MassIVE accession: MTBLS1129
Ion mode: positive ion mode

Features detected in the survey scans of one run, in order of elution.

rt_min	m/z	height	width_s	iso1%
6.39	272.933	5.6e3	4	-
6.39	282.903	3.4e3	7	-
6.40	143.996	1.2e4	41	-
6.40	337.273	1.1e4	5	24
6.40	255.945	8.5e3	3	-
6.40	184.002	8.4e3	3	-
6.40	531.268	6.7e3	3	29
6.40	239.966	6.6e3	7	18
6.41	160.988	3.7e3	3	-
6.41	474.270	3.1e3	4	-
6.42	470.384	5.6e3	4	-
6.42	301.073	3.3e3	9	-
6.42	165.046	3.2e3	8	-
6.42	284.330	1.4e4	3	20
6.42	126.990	4.0e3	8	-
6.42	603.530	3.6e3	3	37
6.42	604.441	3.4e3	4	-
6.43	278.607	3.7e3	3	-
6.44	260.133	1.0e4	3	-
6.44	536.229	3.0e3	4	-
6.44	480.530	2.2e4	3	-
6.44	308.294	3.4e3	4	-
6.44	301.607	3.4e3	3	-
6.45	448.338	8.8e3	3	-
6.45	372.347	6.9e3	3	24
6.45	539.279	4.5e3	2	52
6.45	691.271	3.0e3	5	-
6.45	498.230	5.6e3	5	-
6.45	512.315	3.8e3	2	79
6.46	271.650	5.7e3	4	-
6.46	289.658	2.2e4	5	-
6.46	590.328	1.0e4	4	37
6.46	552.317	9.3e3	3	68
6.46	331.124	7.9e3	4	-
6.46	373.872	7.2e3	3	-
6.46	315.145	5.6e3	5	-
6.46	645.282	5.3e3	4	-
6.46	805.510	4.4e3	2	63
6.46	519.272	4.4e3	3	-
6.46	955.544	3.5e3	3	-
6.46	368.349	3.5e3	3	-
6.46	578.275	3.5e3	4	-
6.46	387.200	3.1e3	3	-
6.46	596.279	3.0e3	5	-
6.47	524.007	2.0e4	3	-
6.47	184.072	1.1e4	4	-
6.47	544.762	1.0e4	3	-
6.47	273.667	1.0e4	3	27
6.47	528.362	9.8e3	4	24
6.47	478.286	9.3e3	3	48
6.47	533.841	9.2e3	3	38
6.47	282.652	9.2e3	3	28
6.47	474.228	8.4e3	4	-
6.47	802.001	7.1e3	3	98
6.47	290.639	6.5e3	4	36
6.47	240.099	6.5e3	5	-
6.47	239.636	5.6e3	5	-
6.47	524.157	5.2e3	2	-
6.47	645.275	5.1e3	4	44
6.47	550.314	4.9e3	3	53
6.47	309.634	3.3e3	4	-
6.47	592.317	3.0e3	1	-
6.47	623.298	2.2e4	5	25
6.47	266.284	1.9e4	3	19
6.47	457.271	1.3e4	3	43
6.47	997.586	1.3e4	3	45
6.47	491.311	1.0e4	3	72
6.47	417.234	7.9e3	3	-
6.47	644.263	6.9e3	4	-
6.47	420.286	6.9e3	4	-
6.47	510.287	6.7e3	3	64
6.47	331.623	6.6e3	4	-
6.47	612.317	5.7e3	5	40
6.47	280.959	5.5e3	2	-
6.47	521.325	5.0e3	2	48
6.47	583.816	4.8e3	3	50
6.47	230.638	4.3e3	4	-
6.47	288.642	4.3e3	3	-
6.47	770.963	4.3e3	3	49
6.47	804.998	4.3e3	3	65
6.47	451.208	4.2e3	5	-
6.47	364.260	4.1e3	4	-
6.47	509.283	3.7e3	4	-
6.47	479.206	3.6e3	5	-
6.47	315.642	3.5e3	6	-
6.47	477.775	3.4e3	3	-
6.47	591.800	3.3e3	4	-
6.47	736.916	3.1e3	3	75
6.48	314.646	1.2e4	4	-
6.48	438.783	7.5e3	2	-
6.48	257.601	6.8e3	4	-
6.48	518.775	6.6e3	3	-
6.48	506.276	5.7e3	5	-
6.48	628.289	4.7e3	5	-
6.48	277.216	4.1e3	4	-
6.48	507.280	3.8e3	3	-
6.48	553.321	3.7e3	4	-
6.48	913.531	3.5e3	3	45
6.48	435.224	3.2e3	4	-
6.48	260.658	1.2e4	4	28
6.48	456.216	1.2e4	4	-
6.48	630.318	6.5e3	5	-
6.48	539.241	4.9e3	4	29
6.48	508.287	4.8e3	3	-
6.48	602.291	3.7e3	3	-
6.48	387.193	3.2e3	2	-
6.49	480.566	9.8e3	3	-
6.49	725.554	5.9e3	8	47
6.50	564.300	6.2e3	3	37
6.50	400.304	4.9e3	12	-
6.50	267.648	3.3e3	6	-
6.50	301.622	3.4e3	4	-
6.50	268.653	3.0e3	3	-
6.51	284.296	2.0e4	1	-
6.51	321.211	1.5e4	1	-
6.51	198.938	1.4e4	1	-
6.51	101.949	1.0e4	1	-
6.51	231.908	9.4e3	7	-
6.51	151.034	8.9e3	11	-
6.51	77.038	5.7e3	1	-
6.51	167.987	5.3e3	69	-
6.51	280.091	5.0e3	5	-
6.51	100.110	3.7e3	1	-
6.52	548.373	6.0e3	4	30
6.52	594.354	3.9e3	4	-
6.52	572.371	1.7e4	4	27
6.52	305.663	4.5e3	4	32
6.52	234.040	3.7e3	11	-
6.53	300.992	7.5e3	6	22
6.53	472.360	6.6e3	17	-
6.53	363.318	5.4e3	4	-
6.53	603.530	3.6e3	2	-
6.54	290.164	3.0e3	4	-
6.55	406.274	1.5e4	3	17
6.55	383.406	5.9e3	2	-
6.55	259.153	3.7e3	2	-
6.55	399.178	9.1e3	4	20
6.55	301.140	6.7e3	5	-
6.55	283.265	3.9e3	4	-
6.56	411.093	1.9e4	3	34
6.56	371.101	4.2e3	3	-
6.56	355.067	3.9e3	3	37
6.56	452.373	2.3e4	3	27
6.56	184.002	8.0e3	22	-
6.57	272.936	4.8e3	7	-
6.58	326.378	4.9e3	3	-
6.58	427.303	5.2e3	12	-
6.58	160.986	3.5e3	32	-
6.58	165.046	3.4e3	31	-
6.59	272.933	4.6e3	10	-
6.61	440.408	2.1e4	3	26
6.61	414.357	1.5e4	3	26
6.62	358.366	5.5e3	3	-
6.62	292.300	5.4e3	4	28
6.62	270.609	4.7e3	3	-
6.62	565.256	3.3e3	5	-
6.62	243.647	5.2e3	3	28
6.63	502.261	2.0e4	4	22
6.63	273.663	8.3e3	3	31
6.63	482.233	5.3e3	5	-
6.63	530.358	4.0e3	4	-
6.63	441.204	3.1e3	5	-
6.63	354.290	3.1e3	3	-
6.63	570.354	1.0e4	3	31
6.63	255.945	7.4e3	10	-
6.63	443.246	4.2e3	5	-
6.63	313.274	3.0e3	7	-
6.64	293.663	1.8e4	4	30
6.64	272.662	6.2e3	4	41
6.64	780.509	5.6e3	4	39
6.64	632.321	3.5e3	4	34
6.64	282.903	3.3e3	4	-
6.64	309.280	1.4e4	3	-
6.64	625.391	6.2e3	25	-
6.65	468.308	2.2e4	3	20
6.65	372.272	3.9e3	3	-
6.65	261.130	3.6e3	5	-
6.66	297.240	4.2e3	5	-
6.67	736.481	7.2e3	4	43
6.67	261.127	3.6e3	2	-
6.67	594.304	5.6e3	4	33
6.67	316.632	3.0e3	4	-
6.68	274.656	2.2e4	4	30
6.68	275.155	6.2e3	2	-
6.68	766.528	4.8e3	3	42
6.68	445.331	3.2e3	2	-
6.68	343.285	4.8e3	7	-
6.68	280.157	4.2e3	3	-
6.69	692.455	6.9e3	4	39
6.69	445.335	3.1e3	19	-
6.70	349.295	1.6e4	4	-
6.70	722.504	6.3e3	4	37
6.70	394.348	5.3e3	3	27
6.70	709.491	3.4e3	10	25
6.70	350.327	2.1e4	4	22
6.70	151.096	6.4e3	3	-
6.71	251.632	2.0e4	4	-
6.72	464.536	1.1e4	3	-
6.72	228.229	8.4e3	4	-
6.72	292.302	4.0e3	3	25
